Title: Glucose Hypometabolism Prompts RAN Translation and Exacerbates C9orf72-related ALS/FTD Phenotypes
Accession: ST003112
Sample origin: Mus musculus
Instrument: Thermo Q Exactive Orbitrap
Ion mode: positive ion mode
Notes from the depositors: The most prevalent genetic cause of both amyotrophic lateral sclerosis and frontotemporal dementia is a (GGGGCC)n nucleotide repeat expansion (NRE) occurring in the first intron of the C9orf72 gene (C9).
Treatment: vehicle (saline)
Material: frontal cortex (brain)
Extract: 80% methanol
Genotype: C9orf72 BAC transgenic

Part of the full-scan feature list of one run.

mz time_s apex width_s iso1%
170.092 636 4.1e5 29 -
84.064 636 1.8e5 209 -
362.131 636 1.5e5 10 -
173.021 636 1.4e5 10 -
168.123 636 1.3e5 28 -
195.002 636 1.3e5 10 -
194.102 636 1.3e5 19 -
150.076 636 9.6e4 12 -
288.118 636 9.6e4 13 -
556.132 636 9.2e4 6 -
218.149 636 8.1e4 8 -
578.114 636 7.1e4 7 -
319.126 636 6.2e4 8 -
128.081 636 5.9e4 12 -
110.060 636 5.9e4 13 -
164.081 636 5.6e4 11 -
220.081 636 5.5e4 6 -
124.075 636 5.4e4 32 -
442.168 636 5.4e4 10 -
207.158 636 5.4e4 11 -
367.163 636 5.0e4 10 -
360.139 636 4.8e4 11 -
228.097 636 4.6e4 8 -
119.060 636 4.5e4 16 -
185.032 636 4.2e4 13 -
342.165 636 4.1e4 10 -
213.123 636 4.0e4 20 -
200.022 636 3.8e4 13 -
225.072 636 3.7e4 16 -
135.055 636 3.6e4 18 -
427.150 637 1.8e5 10 -
234.076 637 1.6e5 12 -
156.069 637 1.4e5 13 -
254.018 637 1.2e5 11 -
241.049 637 9.2e4 18 -
298.096 637 8.8e4 16 -
155.081 637 8.1e4 26 -
646.173 637 7.3e4 7 -
301.186 637 7.2e4 12 -
771.187 637 7.0e4 6 -
120.080 637 7.0e4 16 -
681.145 637 6.0e4 6 -
304.174 637 5.3e4 8 -
272.171 637 5.3e4 13 -
244.165 637 5.1e4 6 -
109.076 637 4.5e4 20 -
172.133 637 3.8e4 18 -
453.100 638 1.7e5 7 -
241.227 638 1.1e5 23 -
108.080 638 9.7e4 22 -
146.081 638 9.2e4 22 -
473.119 638 9.1e4 10 -
294.040 638 7.5e4 11 -
323.144 638 6.6e4 8 -
168.065 638 5.7e4 18 -
290.268 638 4.9e4 12 -
319.040 638 4.5e4 8 -
219.133 638 4.4e4 7 -
137.107 638 3.6e4 7 -
231.064 639 2.7e5 10 -
250.093 639 1.5e5 13 -
318.176 639 1.1e5 11 -
389.176 639 9.0e4 7 -
270.108 639 8.6e4 6 -
124.039 639 6.2e4 32 -
150.055 639 6.1e4 20 -
161.092 639 6.0e4 8 -
227.060 639 5.5e4 7 -
228.231 639 5.5e4 11 -
156.138 639 5.2e4 23 -
100.112 639 5.1e4 13 -
156.066 639 4.7e4 6 -
138.066 639 4.6e4 16 -
250.050 639 4.2e4 11 -
193.143 639 4.2e4 20 -
212.149 639 4.2e4 18 -
236.113 639 4.1e4 7 -
168.113 639 3.5e4 8 -
157.073 640 3.2e5 12 -
222.054 640 2.2e5 50 -
164.091 640 1.2e5 13 -
131.081 640 9.4e4 23 -
365.104 640 8.0e4 11 -
260.026 640 7.7e4 10 -
456.184 640 7.5e4 8 -
139.050 640 6.4e4 24 -
233.149 640 6.3e4 6 -
262.141 640 5.8e4 8 -
241.153 640 5.5e4 8 -
129.102 640 4.7e4 11 -
132.087 640 4.4e4 5 -
192.065 640 4.3e4 7 -
82.052 640 4.2e4 10 -
230.139 640 3.6e4 10 -
198.084 642 2.1e5 7 -
205.060 642 1.4e5 11 -
179.129 642 1.1e5 7 -
303.050 642 1.1e5 5 -
234.096 642 9.8e4 19 -
343.164 642 8.7e4 18 -
72.081 642 6.8e4 8 -
144.065 642 6.2e4 12 -
153.065 642 5.5e4 5 -
279.118 642 5.1e4 11 -
320.090 642 5.0e4 5 -
144.138 642 5.0e4 17 -
228.195 642 4.9e4 13 -
107.047 642 4.0e4 7 -
349.116 643 3.9e5 25 -
268.103 643 2.2e5 23 -
350.100 643 1.9e5 7 -
563.124 643 1.7e5 6 -
113.071 643 1.7e5 10 -
140.107 643 1.3e5 24 -
219.097 643 1.0e5 5 -
370.171 643 1.0e5 10 -
169.079 643 7.5e4 24 -
194.048 644 4.0e5 15 -
88.039 644 2.6e5 10 -
142.122 644 2.4e5 61 -
263.111 644 1.9e5 8 -
359.168 644 1.3e5 5 -
432.153 644 1.1e5 6 -
177.099 644 9.6e4 6 -
259.113 644 8.6e4 34 -
260.134 644 7.4e4 8 -
114.055 644 6.2e4 29 -
122.027 644 4.1e4 10 -
98.060 644 3.3e4 11 -
452.042 645 2.5e5 11 -
111.055 645 2.3e5 38 -
270.147 645 1.2e5 7 -
588.191 645 1.2e5 6 -
97.027 645 8.7e4 11 -
106.053 645 8.7e4 10 -
136.075 645 8.5e4 25 -
541.146 645 8.2e4 5 -
325.105 645 5.1e4 11 -
399.128 646 4.4e5 8 -
184.055 646 3.8e5 12 -
715.061 646 1.7e5 5 -
713.064 646 1.7e5 4 -
360.149 646 1.6e5 13 -
210.112 646 9.1e4 19 -
155.118 646 7.3e4 14 -
717.112 646 4.8e4 11 -
348.087 648 2.5e5 13 -
315.142 648 2.2e5 11 -
372.318 648 2.2e5 35 -
86.096 648 2.1e5 31 -
425.043 648 5.0e4 13 -
71.072 648 3.6e4 13 -
166.097 649 1.3e5 11 -
98.984 650 3.3e5 11 -
140.010 650 2.9e5 11 -
553.117 650 2.3e5 12 -
97.028 650 1.1e5 8 -
374.065 650 4.9e4 11 -
878.196 651 2.5e5 8 -
87.016 651 1.5e5 13 -
186.184 651 8.7e4 9 -
195.122 652 1.1e5 10 -
127.050 652 4.1e4 13 -
218.113 654 3.0e5 10 -
184.046 654 2.7e5 7 -
339.107 654 2.7e5 7 -
415.194 654 9.2e4 5 -
336.139 655 3.7e5 10 -
471.139 655 1.5e5 11 -
305.101 655 1.3e5 10 -
239.138 655 9.2e4 13 -
156.042 656 4.2e5 8 -
219.097 656 3.4e5 12 -
76.076 656 2.1e5 12 -
115.063 656 3.1e4 12 -
94.052 656 3.0e4 11 -
175.082 657 3.1e5 13 -
513.138 657 2.1e5 17 -
84.044 657 1.9e5 5 -
233.126 657 1.2e5 10 -
198.075 657 8.7e4 7 -
199.180 657 8.4e4 17 -
380.111 657 7.2e4 8 -
677.133 657 7.2e4 6 -
215.102 658 2.8e5 11 -
595.157 658 2.2e5 8 12
76.021 658 1.5e5 5 -
145.097 658 7.0e4 13 -
204.122 658 6.3e4 7 -
311.082 658 3.3e4 7 -
308.061 660 2.1e5 8 -
389.344 660 1.1e5 15 -
366.143 660 1.1e5 11 -
302.134 660 6.9e4 10 -
210.112 660 6.5e4 5 -
155.081 660 6.1e4 15 -
112.075 660 5.6e4 13 -
798.237 660 5.6e4 8 -
77.272 660 2.6e4 7 -
290.079 661 3.7e5 18 -
77.021 661 2.8e5 14 -
922.255 661 1.3e5 8 49
190.107 661 1.1e5 14 -
493.150 661 9.7e4 12 -
400.243 661 7.5e4 7 -
228.195 661 6.2e4 11 -
164.143 661 5.9e4 15 -
150.058 661 5.7e4 7 -
151.086 661 5.5e4 8 -
536.163 661 5.5e4 20 -
122.027 661 5.4e4 13 -
76.076 662 2.4e5 12 -
162.022 662 2.1e5 12 -
291.064 662 2.0e5 12 -
76.021 662 1.8e5 6 -
245.058 662 1.5e5 12 -
108.080 662 8.9e4 14 -
290.070 662 8.8e4 7 -
170.096 662 8.3e4 13 -
142.032 662 8.3e4 10 -
386.067 662 7.2e4 11 -
176.091 662 7.0e4 11 -
172.115 662 6.6e4 11 -
490.224 662 6.6e4 10 -
117.102 662 5.8e4 7 -
270.099 662 5.8e4 11 -
514.141 662 5.7e4 11 -
102.066 662 5.6e4 11 -
320.091 662 5.4e4 7 -
228.231 662 3.0e4 8 -
326.107 663 9.8e4 9 -
405.197 663 9.7e4 10 -
150.112 663 8.8e4 8 -
138.055 663 7.2e4 7 -
158.081 663 6.4e4 12 -
247.128 663 5.8e4 7 -
304.174 663 5.3e4 11 -
158.096 664 1.8e5 19 -
159.157 664 1.3e5 21 -
238.091 664 1.2e5 11 -
206.077 664 1.1e5 12 -
181.162 664 1.1e5 15 -
172.152 664 9.3e4 14 -
112.112 664 8.6e4 9 -
618.173 664 7.4e4 8 -
167.081 664 6.7e4 5 -
659.136 664 6.2e4 11 -
146.165 664 6.1e4 11 -
428.178 664 6.0e4 8 -
175.071 665 1.6e5 6 -
241.227 665 1.1e5 19 -
313.113 665 1.1e5 8 -
132.082 665 9.6e4 8 -
335.063 665 9.1e4 14 -
179.064 665 6.6e4 4 -
139.050 665 3.5e4 11 -
128.081 665 3.4e4 6 -
116.107 667 1.1e5 26 -
214.098 667 6.3e4 6 -
88.112 667 3.5e4 13 -
359.147 668 3.7e5 18 -
249.107 668 2.2e5 7 -
384.149 668 1.1e5 12 -
120.102 668 1.0e5 15 -
234.096 668 9.2e4 13 -
191.102 668 8.8e4 5 -
114.127 668 8.6e4 24 -
130.060 668 8.0e4 16 -
247.093 669 2.8e5 25 -
206.151 669 2.7e5 19 -
282.117 669 2.4e5 14 -
352.054 669 1.2e5 15 -
130.043 670 2.6e5 11 -
435.126 670 1.4e5 6 -
89.060 670 1.4e5 11 -
112.039 670 4.5e4 6 -
80.049 671 1.3e5 65 -
75.031 671 1.2e5 8 -
125.071 673 3.2e5 21 -
279.154 673 3.1e5 21 -
141.065 673 1.2e5 22 -
136.112 673 7.5e4 25 -
97.039 673 6.3e4 13 -
653.230 673 6.0e4 15 -
103.062 673 5.7e4 12 -
288.064 673 4.3e4 21 -
172.060 674 4.5e5 13 -
333.059 674 1.4e5 6 -
232.081 674 1.2e5 12 -
170.042 675 2.4e5 14 -
347.228 675 2.0e5 16 -
130.056 675 1.9e5 12 -
131.162 675 1.6e5 8 -
298.955 675 5.2e4 16 -
652.228 676 2.5e5 18 -
85.028 676 1.7e5 9 -
508.109 676 1.5e5 8 -
226.037 676 1.4e5 13 -
177.039 676 1.3e5 8 -
136.076 676 1.0e5 18 -
317.082 676 9.9e4 11 -
361.057 676 3.5e4 7 -
451.166 677 4.2e5 11 30
192.024 677 1.8e5 14 -
306.129 677 1.3e5 12 -
345.083 677 1.1e5 11 -
332.077 677 8.6e4 16 -
98.060 677 7.3e4 7 -
138.091 677 7.2e4 9 -
790.101 677 3.7e4 8 -
511.095 678 4.1e5 9 16
204.086 678 3.2e5 12 -
326.095 678 2.7e5 11 -
122.096 678 2.2e5 381 -
177.032 678 1.6e5 22 -
159.112 678 1.4e5 380 -
148.086 678 1.3e5 6 -
108.081 678 1.0e5 11 -
219.995 678 8.9e4 11 -
291.154 678 8.6e4 9 -
252.107 678 6.0e4 7 -
109.076 678 2.9e4 6 -
460.192 680 2.3e5 13 -
128.143 680 2.0e5 394 -
140.107 680 1.4e5 386 -
126.127 680 1.3e5 386 -
383.038 680 9.2e4 6 -
214.047 680 8.8e4 6 -
194.048 680 8.0e4 8 -
297.107 680 7.9e4 7 -
161.055 680 7.8e4 6 -
110.060 680 7.2e4 16 -
241.049 680 6.6e4 7 -
139.050 680 6.0e4 12 -
306.074 681 3.8e5 26 -
527.157 681 1.7e5 11 18
459.185 681 1.2e5 5 -
251.069 681 9.3e4 14 -
206.048 681 8.3e4 6 -
329.156 681 6.0e4 11 -
148.114 681 6.0e4 9 -
126.102 681 5.4e4 37 -
122.060 681 5.2e4 18 -
117.066 681 3.3e4 9 -
522.202 682 3.8e5 14 23
318.201 682 2.7e5 9 11
158.096 682 2.1e5 380 -
178.008 682 1.3e5 9 -
431.071 682 1.2e5 9 -
172.152 682 1.0e5 379 -
426.046 682 6.3e4 4 -
536.164 682 6.0e4 7 -
135.055 682 5.9e4 12 -
185.164 683 1.6e5 405 -
163.053 683 1.3e5 9 -
345.139 683 1.2e5 9 -
281.097 683 1.2e5 11 -
136.051 683 6.7e4 11 -
184.096 683 5.9e4 17 -
292.113 683 3.0e4 14 -
194.084 684 2.9e5 48 -
134.053 684 1.8e5 6 -
218.113 684 1.5e5 15 -
201.086 684 1.0e5 9 -
387.069 684 1.0e5 5 -
349.116 684 8.2e4 11 -
204.133 684 6.9e4 13 -
261.144 684 6.0e4 9 -
322.069 684 3.3e4 21 -
148.080 685 4.3e5 5 -
74.096 685 4.1e5 206 -
323.101 685 2.2e5 24 -
273.118 685 1.7e5 13 -
638.212 685 1.5e5 8 -
168.065 685 1.1e5 27 -
232.140 685 8.9e4 15 -
176.091 685 8.9e4 12 -
173.092 685 8.1e4 9 -
162.022 685 7.8e4 20 -
610.182 685 6.0e4 6 -
311.098 685 5.9e4 9 -
135.042 687 3.2e5 9 -
314.074 687 1.8e5 11 -
259.092 687 1.6e5 11 -
115.050 687 1.2e5 11 -
194.102 687 1.0e5 24 -
247.128 687 6.9e4 8 -
322.106 687 6.8e4 14 -
97.039 687 6.1e4 6 -
304.174 687 5.6e4 13 -
277.115 688 2.8e5 11 -
328.124 688 1.1e5 17 -
113.000 688 8.1e4 13 -
150.055 688 7.9e4 23 -
143.081 688 7.6e4 18 -
235.092 688 6.2e4 8 -
112.075 688 3.4e4 13 -
285.118 689 4.5e5 14 -
111.055 689 1.9e5 394 -
408.089 689 1.7e5 7 -
